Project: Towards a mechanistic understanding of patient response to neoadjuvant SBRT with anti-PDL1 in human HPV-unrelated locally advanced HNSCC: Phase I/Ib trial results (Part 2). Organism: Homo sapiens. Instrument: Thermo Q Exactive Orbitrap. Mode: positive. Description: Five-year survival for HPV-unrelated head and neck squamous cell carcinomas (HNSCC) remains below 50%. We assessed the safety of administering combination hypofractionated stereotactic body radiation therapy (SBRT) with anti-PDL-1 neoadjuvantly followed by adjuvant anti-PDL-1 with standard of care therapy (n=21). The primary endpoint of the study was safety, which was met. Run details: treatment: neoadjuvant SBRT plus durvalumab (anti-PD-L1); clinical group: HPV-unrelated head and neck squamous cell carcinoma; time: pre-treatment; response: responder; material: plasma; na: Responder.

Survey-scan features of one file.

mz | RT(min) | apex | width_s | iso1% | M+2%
329.006 | 0.81 | 7.8e4 | 15 | - | -
180.034 | 0.81 | 6.7e4 | 3 | - | -
561.937 | 0.81 | 5.9e4 | 5 | - | -
131.985 | 0.81 | 5.9e4 | 8 | - | -
112.519 | 0.81 | 5.7e4 | 2 | - | -
140.082 | 0.81 | 5.2e4 | 6 | - | -
184.026 | 0.81 | 4.7e4 | 3 | - | -
143.997 | 0.81 | 4.6e4 | 5 | - | -
171.034 | 0.81 | 4.5e4 | 2 | - | -
96.515 | 0.81 | 4.5e4 | 17 | - | -
150.996 | 0.81 | 4.2e4 | 5 | - | -
183.029 | 0.81 | 4.0e4 | 3 | - | -
310.003 | 0.81 | 3.9e4 | 4 | - | -
107.518 | 0.81 | 3.8e4 | 3 | - | -
385.956 | 0.81 | 2.8e4 | 3 | - | -
168.983 | 0.82 | 8.5e4 | 9 | - | -
319.014 | 0.82 | 7.4e4 | 10 | - | -
317.939 | 0.82 | 5.7e4 | 3 | - | -
176.983 | 0.82 | 5.6e4 | 6 | - | -
148.988 | 0.82 | 4.7e4 | 10 | - | -
299.932 | 0.82 | 4.7e4 | 4 | - | -
129.980 | 0.82 | 4.4e4 | 6 | - | -
188.978 | 0.82 | 3.7e4 | 3 | - | -
490.975 | 0.82 | 3.6e4 | 2 | - | -
379.899 | 0.82 | 3.3e4 | 2 | - | -
132.983 | 0.82 | 3.0e4 | 3 | - | -
109.515 | 0.82 | 4.6e4 | 4 | - | -
167.017 | 0.83 | 3.5e4 | 3 | - | -
202.029 | 0.83 | 3.2e4 | 2 | - | -
281.922 | 0.84 | 1.9e5 | 8 | - | -
116.107 | 0.84 | 1.8e5 | 7 | - | -
134.117 | 0.84 | 1.1e5 | 6 | - | -
89.071 | 0.84 | 8.1e4 | 8 | - | -
199.008 | 0.84 | 6.5e4 | 7 | - | -
214.003 | 0.84 | 6.1e4 | 4 | - | -
240.034 | 0.84 | 6.0e4 | 4 | - | -
362.959 | 0.84 | 4.8e4 | 2 | - | -
112.519 | 0.84 | 4.3e4 | 1 | - | -
257.013 | 0.84 | 3.5e4 | 2 | - | -
146.118 | 0.84 | 3.5e4 | 2 | - | -
